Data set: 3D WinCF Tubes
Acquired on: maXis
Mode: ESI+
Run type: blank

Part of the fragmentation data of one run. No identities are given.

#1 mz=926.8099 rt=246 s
strong (>30%): 922.0006 923.0114
medium (5-30%): 156.0607 440.4170 684.8242 705.4468 814.9465 817.8602 918.8987 924.0196

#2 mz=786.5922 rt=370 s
strong (>30%): 184.0730
medium (5-30%): 104.1094 179.0137 185.0732 244.0927 352.2766 440.1792 602.5302 605.5383 613.1732

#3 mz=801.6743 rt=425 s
strong (>30%): 184.0734
medium (5-30%): 98.9836 185.0732 307.2201 470.9774 533.8279 638.3590 640.3142 662.6070 721.4326

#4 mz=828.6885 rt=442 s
strong (>30%): 184.0726
medium (5-30%): 182.2036 185.0766 551.5075 568.0110 577.5161 630.6263 648.6222 689.6441 756.4580

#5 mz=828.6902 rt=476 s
strong (>30%): 184.0728
medium (5-30%): 185.0764 231.1689 265.2614 649.5283 689.6398 690.6318
weak (<5%): 81.0330 599.4899 630.6072

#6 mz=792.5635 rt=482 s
strong (>30%): 184.0734
medium (5-30%): 164.0118 185.0766 605.5482 606.5550 653.5349 666.4896 726.5550 789.6257
weak (<5%): 790.5422

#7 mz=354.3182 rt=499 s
strong (>30%): 86.0950 184.0714 264.2668
medium (5-30%): 111.0613 121.0997 125.0014 149.0684 185.0711 219.2081 256.1293

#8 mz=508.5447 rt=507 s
strong (>30%): 508.5484
medium (5-30%): 93.0703 116.1031 212.2332 229.2625 284.2906 312.3214 316.9297 369.0240 430.1485

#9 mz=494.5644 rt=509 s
strong (>30%): 494.5679
medium (5-30%): 123.1180 133.0883 140.0659 176.0631 184.0744 242.2805 253.9451 256.2660 460.6855

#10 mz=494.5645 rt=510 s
strong (>30%): 494.5648
medium (5-30%): 229.9494 242.2392 246.1843 271.3096 363.1691 381.2051 387.9412 422.7802 491.8687

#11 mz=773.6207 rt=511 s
strong (>30%): 184.0732
medium (5-30%): 104.1054 313.2696 574.5681 591.5367 629.5565 631.5708 632.5709 634.5988 773.6096

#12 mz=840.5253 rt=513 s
strong (>30%): 184.0731 782.5609
medium (5-30%): 146.9804 278.2921 578.5307 579.5508 780.5786 781.6003 783.5668 789.7172

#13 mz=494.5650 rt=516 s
strong (>30%): 494.5640
medium (5-30%): 112.0228 136.0022 180.1885 184.0730 251.0517 270.2790 271.3160 300.9050 492.5652

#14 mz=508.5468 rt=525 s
strong (>30%): 256.2612 508.5451
medium (5-30%): 166.0880 176.0659 184.0759 192.9178 214.2159 282.3192 284.3014 365.1434

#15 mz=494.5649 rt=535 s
strong (>30%): 494.5657
medium (5-30%): 184.0731 228.9287 242.2454 242.2817 271.3194 278.2059 309.1085 465.7342 477.8320

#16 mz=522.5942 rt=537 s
strong (>30%): 522.5971
medium (5-30%): 85.1001 141.1338 144.0153 167.0373 215.1305 257.1995 332.2863 347.0200 504.5094

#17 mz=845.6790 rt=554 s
strong (>30%): 184.0725
medium (5-30%): 185.0784 226.0344 344.1259 464.3531 644.6196 659.5880 661.6108 783.5669 786.5945

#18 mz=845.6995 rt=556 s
strong (>30%): 184.0732
medium (5-30%): 185.0789 264.2703 599.5005 603.5240 644.6313 661.6040 723.4783 782.5844 786.5854

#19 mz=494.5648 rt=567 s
strong (>30%): 494.5648
weak (<5%): 87.9736 184.0702 185.0776 242.2413 242.2807 254.2777 264.0278 270.2789 474.5088

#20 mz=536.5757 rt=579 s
strong (>30%): 536.5750
medium (5-30%): 95.0833 149.0976 155.0097 282.2733 282.3022 284.2965 285.2945 399.1761 494.5376

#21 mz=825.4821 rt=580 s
strong (>30%): 184.0717 305.9796
medium (5-30%): 146.9799 185.0740 306.9798 307.9752 725.5778 756.5566 764.5906 825.4871

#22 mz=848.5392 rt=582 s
strong (>30%): 184.0735 780.5451
medium (5-30%): 575.5126 662.6187 722.4666 722.5033 781.5571 782.5740 845.6647 846.6301

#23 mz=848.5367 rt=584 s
strong (>30%): 184.0733 721.4803 780.5512
medium (5-30%): 86.0945 185.0781 781.5549 781.6642 782.5664 783.5660 848.5345

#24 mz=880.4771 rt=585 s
strong (>30%): 184.0731 305.9801 306.9812
medium (5-30%): 135.0905 283.9981 518.3097 604.5640 605.5506 840.6028 880.4751

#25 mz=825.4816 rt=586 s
strong (>30%): 184.0728 305.9793
medium (5-30%): 185.0760 206.0499 303.9770 306.9817 307.9868 630.6241 723.4908 825.4771

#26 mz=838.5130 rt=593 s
strong (>30%): 184.0729 721.4807
medium (5-30%): 86.0933 132.1014 185.0716 652.6107 653.5370 780.5497 780.6246 781.5704

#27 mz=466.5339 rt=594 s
strong (>30%): 466.5365
medium (5-30%): 103.0918 104.0082 159.1177 162.0524 184.0724 243.2893 257.1135 259.7306 343.1795

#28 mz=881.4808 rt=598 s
strong (>30%): 305.9799
medium (5-30%): 184.0752 224.1302 289.9859 303.9893 547.3109 575.5060 577.4783 603.5359 811.6026

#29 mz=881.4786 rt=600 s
strong (>30%): 305.9819
medium (5-30%): 104.1098 166.9349 184.0730 262.1941 304.0005 306.9795 809.5838 825.5894 881.4881

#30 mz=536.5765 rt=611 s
strong (>30%): 536.5802
medium (5-30%): 162.9925 265.2700 270.3185 281.2861 282.2810 282.3158 284.2867 336.3533 517.5405

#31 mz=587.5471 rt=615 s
strong (>30%): 587.5538
medium (5-30%): 111.0656 115.9684 184.0733 315.9791 373.2371 428.3043 460.3323 468.4671 584.6091

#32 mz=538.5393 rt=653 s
strong (>30%): 282.2807 283.2787 536.5776 536.6085
medium (5-30%): 254.2824 256.2621 281.2951 284.2915 299.3068 492.5515

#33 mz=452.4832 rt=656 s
strong (>30%): 452.4857
medium (5-30%): 87.9757 89.0548 100.0726 187.0384 200.2000 254.2402 256.2611 333.1821 436.4822

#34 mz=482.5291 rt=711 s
strong (>30%): 254.2823 464.5153 480.5493 482.5261
medium (5-30%): 90.9765 105.0629 258.2791 259.2788 296.3261 388.1917

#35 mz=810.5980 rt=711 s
strong (>30%): 146.9798 184.0710 625.5197 808.5751 810.5889
medium (5-30%): 185.0728 508.3828 603.5308 626.5295 748.5250

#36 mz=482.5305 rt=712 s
strong (>30%): 480.5527 482.5336
medium (5-30%): 141.1365 212.2339 254.2844 258.2716 261.0688 282.3138 402.2091 464.5240

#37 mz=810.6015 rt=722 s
strong (>30%): 184.0733 749.5137 808.5906 810.6089
medium (5-30%): 146.9806 625.5066 626.5944 628.5415 751.5319 752.5211

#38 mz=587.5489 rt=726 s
strong (>30%): 587.5506
medium (5-30%): 125.1315 184.8834 195.9672 202.0607 214.9530 290.9483 304.9849 585.5328 585.6108

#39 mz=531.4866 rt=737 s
strong (>30%): 226.9507 531.4868
medium (5-30%): 104.0043 162.0497 184.9805 190.0181 269.9886 307.1543 496.8984 528.3543
